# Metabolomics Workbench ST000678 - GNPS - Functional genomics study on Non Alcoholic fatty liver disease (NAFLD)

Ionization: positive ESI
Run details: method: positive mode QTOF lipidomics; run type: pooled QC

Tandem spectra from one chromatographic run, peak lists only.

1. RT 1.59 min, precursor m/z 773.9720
mass/charge: 104.1077, 459.2453, 475.2204, 518.3265, 519.3263, 534.2969, 611.1557, 773.9749
I: 4, 12, 6, 38, 3, 100, 3, 33

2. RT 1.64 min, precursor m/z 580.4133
mass/charge: 184.0729, 504.3443, 522.3575
I: 14, 5, 100

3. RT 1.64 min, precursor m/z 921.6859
mass/charge: 426.3566, 496.3322, 497.3358, 518.3292, 921.6953
I: 35, 2, 1, 1, 100

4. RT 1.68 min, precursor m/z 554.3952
mass/charge: 104.1072, 184.0732, 478.3288, 496.3413, 554.3953
I: 2, 11, 7, 100, 15

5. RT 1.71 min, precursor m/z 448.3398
mass/charge: 88.0772, 89.0599, 101.0615, 123.0765, 129.0645, 133.0668, 133.0846, 149.0189, 155.0646, 170.0968, 177.1134, 199.1290, 213.1809, 239.1520, 279.2293, 297.1386, 317.2051, 340.2101, 348.7194, 348.7410, 367.2880, 371.2275, 389.2693, 389.2991, 397.2301, 399.2807, 412.3338, 413.2011, 413.2918, 413.3235, 430.3443, 431.2069, 431.2671, 431.3029, 431.3366, 448.3441
I: 1, 6, 3, 1, 1, 1, 6, 2, 1, 1, 7, 2, 2, 1, 2, 3, 3, 10, 18, 1, 2, 1, 27, 1, 3, 1, 4, 2, 16, 4, 5, 3, 2, 2, 3, 100

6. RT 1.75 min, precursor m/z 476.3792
mass/charge: 85.0249, 131.0894, 237.1990, 239.1562, 313.2687, 313.2781, 331.2532, 415.2299, 427.3408, 433.2344, 441.3108, 441.3316, 459.2662, 459.2913, 476.3778
I: 3, 2, 3, 2, 2, 7, 2, 17, 4, 68, 11, 7, 6, 34, 100

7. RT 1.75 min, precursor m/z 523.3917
mass/charge: 86.0972, 104.1074, 105.1106, 124.9991, 166.0623, 184.0728, 185.0758, 258.1095, 340.2938, 446.2737, 505.3488, 521.6964
I: 4, 23, 6, 6, 2, 100, 30, 3, 6, 3, 68, 6

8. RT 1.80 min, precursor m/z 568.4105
mass/charge: 184.0729, 492.3523, 509.2679, 510.3574, 568.4132
I: 21, 4, 3, 100, 15

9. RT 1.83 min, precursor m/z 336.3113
mass/charge: 89.0602, 133.0854, 151.0954, 301.2924, 319.2873
I: 20, 8, 100, 4, 60

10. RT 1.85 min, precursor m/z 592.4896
mass/charge: 135.1183, 181.1304, 209.1512, 261.2215, 277.2160, 279.2326, 391.2774, 413.1904, 445.3626, 447.3697, 461.3456, 463.3813, 473.2513, 473.2694, 476.2965, 521.4249, 532.3087, 532.3385, 533.2991, 534.3567, 539.4413, 539.4667, 557.4572, 575.4656, 575.4875, 592.4891
I: 2, 2, 3, 2, 17, 43, 2, 4, 2, 2, 4, 3, 3, 6, 3, 2, 2, 38, 3, 6, 7, 2, 100, 8, 7, 44

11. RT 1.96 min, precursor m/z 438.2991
mass/charge: 69.0680, 89.0585, 133.0838, 151.0965, 177.1162, 195.1296, 198.0456, 239.1468, 240.2552, 250.1841, 266.2856, 284.2912, 284.3133, 319.1907, 320.1993, 364.2603, 364.2787, 375.3195, 377.1352, 378.2375, 395.2609, 403.3203, 403.3386, 420.2813, 420.3057, 421.3457, 421.3628, 438.2995
I: 1, 1, 4, 1, 2, 1, 1, 13, 1, 1, 21, 9, 3, 11, 3, 1, 1, 1, 1, 8, 2, 2, 1, 11, 2, 6, 3, 100

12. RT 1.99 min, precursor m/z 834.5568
mass/charge: 369.1862, 451.2213, 451.2363, 473.2624, 510.3522, 532.3350, 554.3177, 761.2696, 817.3626, 834.5631
I: 1, 8, 2, 6, 1, 49, 10, 2, 1, 100

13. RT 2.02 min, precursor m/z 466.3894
mass/charge: 121.1030, 135.1228, 147.1173, 175.1446, 187.1046, 199.1465, 207.1740, 209.1540, 223.1715, 249.1771, 261.2551, 263.2104, 279.2339, 287.2348, 289.2165, 293.2389, 305.2520, 309.2488, 319.2696, 324.2355, 329.2475, 329.2588, 369.3164, 371.3331, 385.3426, 387.3438, 389.3449, 395.3284, 403.3610, 405.3754, 413.3441, 431.0781, 431.3526, 448.3807, 449.3672, 466.3922
I: 2, 2, 4, 2, 2, 2, 2, 2, 3, 3, 4, 3, 11, 4, 3, 3, 5, 3, 7, 2, 2, 2, 3, 5, 5, 2, 14, 7, 100, 3, 69, 4, 76, 6, 73, 61

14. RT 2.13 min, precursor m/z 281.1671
mass/charge: 69.0728, 121.0281, 122.0283, 123.0330, 127.0882, 149.0226, 150.0271, 150.0471, 151.0278, 197.0632, 198.0849, 205.0914, 206.0931, 207.0314, 207.0911, 225.1805, 248.9832, 265.0162, 281.1632
I: 2, 2, 4, 4, 2, 48, 84, 2, 100, 2, 4, 6, 9, 3, 16, 2, 12, 13, 34

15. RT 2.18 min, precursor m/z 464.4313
mass/charge: 74.0947, 88.1115, 155.0068, 171.1362, 187.1436, 205.1598, 208.0259, 223.1732, 224.0592, 292.2972, 298.0967, 305.2802, 310.3096, 319.2640, 345.2166, 390.2769, 401.3363, 404.2222, 411.3306, 429.3413, 446.3022, 447.1827, 447.3449, 462.8338, 464.4287
I: 5, 57, 6, 28, 6, 5, 10, 14, 11, 100, 7, 5, 59, 9, 7, 13, 28, 6, 30, 29, 53, 6, 55, 7, 95

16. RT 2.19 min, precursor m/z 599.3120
mass/charge: 59.0628, 69.0473, 119.0855, 119.0959, 133.0685, 219.1748, 261.1113, 263.1247, 321.2430, 321.2708, 397.1909, 397.2097, 411.1830, 470.2061, 531.2795, 531.3220, 539.2660, 539.3292, 563.4104, 581.4765, 582.2545, 582.2910, 597.5587
I: 10, 9, 15, 3, 11, 8, 3, 18, 6, 15, 3, 13, 2, 11, 100, 5, 10, 17, 2, 3, 43, 10, 8

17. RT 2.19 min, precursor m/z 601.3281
mass/charge: 71.0613, 345.2053, 345.2242, 531.2650, 533.2708, 541.2977, 546.3434, 583.3721, 583.5289, 584.2485, 601.3289
I: 13, 4, 2, 1, 3, 1, 1, 1, 2, 1, 100

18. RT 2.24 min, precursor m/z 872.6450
mass/charge: 342.3735, 487.2821, 546.3475, 547.3635, 616.1961, 854.5769, 872.6494
I: 100, 3, 8, 2, 3, 4, 10

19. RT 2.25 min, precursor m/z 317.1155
mass/charge: 59.0646, 255.2275, 257.2582, 268.2439, 282.2519, 299.2621, 300.2334, 300.2660, 317.1157
I: 1, 1, 6, 7, 5, 3, 2, 8, 100

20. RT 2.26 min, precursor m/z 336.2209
mass/charge: 151.0930, 295.1949, 319.2918, 336.2203
I: 2, 100, 9, 11

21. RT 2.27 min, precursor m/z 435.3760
mass/charge: 59.0633, 346.0255, 352.1581, 353.2621, 377.1974, 386.2949, 417.3250, 417.3427, 417.3578
I: 40, 28, 43, 100, 28, 45, 31, 70, 92

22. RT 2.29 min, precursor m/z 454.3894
mass/charge: 85.0274, 123.1126, 144.0987, 219.2077, 295.1989, 301.1451, 353.2360, 391.3647, 401.3462, 413.2705, 419.3555, 437.3579, 437.3896, 454.3918
I: 2, 1, 1, 1, 1, 2, 2, 11, 9, 36, 10, 2, 1, 100

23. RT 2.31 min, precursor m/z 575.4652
mass/charge: 149.0228, 150.0276, 171.1059, 205.0855, 206.0842, 206.0960, 279.1614, 279.2302, 280.1618, 297.1834, 389.3472, 461.3745, 480.3562, 487.2902, 521.4268, 539.4464, 546.3508, 557.3445, 557.3919, 557.4286, 557.4494, 557.4704, 575.4688
I: 33, 12, 3, 14, 2, 13, 52, 8, 47, 4, 5, 5, 6, 9, 4, 23, 28, 6, 4, 4, 6, 20, 100

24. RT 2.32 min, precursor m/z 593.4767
mass/charge: 59.0643, 133.1032, 171.1068, 277.2130, 279.2347, 283.2541, 293.2282, 295.1940, 297.2418, 299.2662, 307.2586, 319.2758, 389.3646, 403.3539, 403.3832, 407.3594, 442.3671, 447.3729, 461.3654, 462.3800, 521.4429, 533.3402, 535.3988, 539.4463, 540.4475, 546.3458, 557.4495, 557.4736, 558.4070, 558.4696, 562.3262, 563.3223, 575.4650, 576.4846, 576.4984, 593.4784
I: 1, 1, 2, 3, 4, 1, 4, 1, 2, 3, 2, 1, 1, 3, 3, 2, 2, 1, 2, 2, 2, 3, 3, 1, 3, 1, 8, 4, 1, 32, 1, 4, 30, 12, 2, 100

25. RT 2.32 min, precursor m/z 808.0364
mass/charge: 487.2795, 546.3536, 547.3618, 808.0364
I: 18, 100, 4, 26

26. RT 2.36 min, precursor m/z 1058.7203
mass/charge: 184.0726, 524.3735, 538.3865, 546.3510, 797.0532, 1047.7339, 1048.7557, 1058.7255
I: 1, 8, 1, 5, 1, 35, 3, 100

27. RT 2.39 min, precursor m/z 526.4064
mass/charge: 86.0971, 104.1069, 105.1101, 124.9991, 184.0729, 185.0757, 186.0773, 343.3124, 449.2955, 508.3688, 524.7045
I: 4, 25, 9, 5, 100, 45, 32, 6, 4, 87, 7

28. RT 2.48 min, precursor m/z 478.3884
mass/charge: 88.1124, 159.1133, 167.9970, 408.3495, 418.1679, 443.3421, 443.3587, 460.2108, 460.3855, 478.3836
I: 66, 3, 3, 3, 6, 12, 3, 2, 2, 100

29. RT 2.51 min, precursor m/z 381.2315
mass/charge: 321.2123, 339.2232
I: 100, 3

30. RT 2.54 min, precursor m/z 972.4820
mass/charge: 525.1810, 581.2454, 637.3090, 638.3145, 654.3361, 972.4883
I: 3, 18, 100, 7, 36, 26

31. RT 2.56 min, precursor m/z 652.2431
mass/charge: 184.0754, 322.2127, 579.2360, 635.3020, 635.3668, 637.3187, 637.3392, 644.3118
I: 9, 5, 6, 100, 7, 19, 7, 5

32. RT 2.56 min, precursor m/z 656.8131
mass/charge: 337.0258, 393.0870, 525.1833, 526.1831, 527.1856, 581.2413, 582.2513, 583.2506, 637.3077, 638.3174, 639.3140, 640.3212, 648.2996, 654.3405, 656.8125
I: 3, 2, 6, 3, 8, 29, 9, 36, 80, 4, 100, 6, 3, 12, 25

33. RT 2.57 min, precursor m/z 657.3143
mass/charge: 527.1869, 528.1905, 581.2469, 582.2458, 583.2485, 584.2523, 637.3080, 638.3127, 639.3120, 640.3170, 654.3368, 655.3335
I: 3, 4, 6, 4, 10, 27, 16, 13, 7, 100, 3, 2

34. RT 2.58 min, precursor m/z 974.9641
mass/charge: 525.1815, 581.2454, 637.3093, 638.3112, 639.3144, 640.3238, 654.3358, 655.3392, 656.3395, 659.2912, 660.2975, 966.4528, 974.9661
I: 3, 14, 100, 12, 6, 3, 20, 3, 2, 72, 3, 4, 66

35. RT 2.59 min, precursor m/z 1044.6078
mass/charge: 391.2847, 391.3440, 408.3652, 581.2437, 637.3075, 654.3349, 1044.6115
I: 8, 2, 5, 9, 100, 62, 34

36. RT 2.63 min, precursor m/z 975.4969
mass/charge: 525.1801, 581.2435, 582.2472, 637.3087, 638.3111, 639.3134, 654.3337, 655.3358, 659.2903, 660.2941, 966.9534
I: 2, 16, 7, 100, 56, 5, 20, 11, 75, 40, 7

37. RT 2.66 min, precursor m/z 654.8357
mass/charge: 337.0250, 393.0878, 469.1194, 525.1827, 526.1854, 581.2454, 582.2501, 637.3078, 638.3132, 654.8337
I: 6, 5, 3, 17, 2, 59, 12, 100, 40, 3

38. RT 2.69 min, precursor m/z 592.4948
mass/charge: 95.0882, 175.1487, 265.2175, 277.2209, 279.2339, 291.2291, 319.2689, 385.3475, 387.3655, 389.3424, 403.3590, 425.3428, 443.3520, 445.3322, 461.3674, 475.3833, 521.4240, 521.4448, 539.4462, 539.4736, 557.4613, 575.4698, 592.4905
I: 3, 2, 4, 3, 10, 4, 3, 2, 2, 6, 23, 4, 4, 2, 8, 7, 3, 4, 16, 3, 100, 95, 58

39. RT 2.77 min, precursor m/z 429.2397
mass/charge: 59.0603, 165.0903, 309.2132, 309.2270, 347.2929, 369.0119, 369.2315, 369.2668, 411.2398, 412.3468, 429.2431
I: 3, 1, 11, 4, 4, 2, 3, 2, 2, 2, 100

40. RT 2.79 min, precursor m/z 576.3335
mass/charge: 119.0847, 133.0662, 235.1462, 263.1277, 281.1631, 307.1278, 397.2018, 404.3574, 411.1960, 531.2786, 558.4588, 576.3371
I: 24, 5, 2, 12, 2, 3, 11, 2, 3, 100, 9, 76
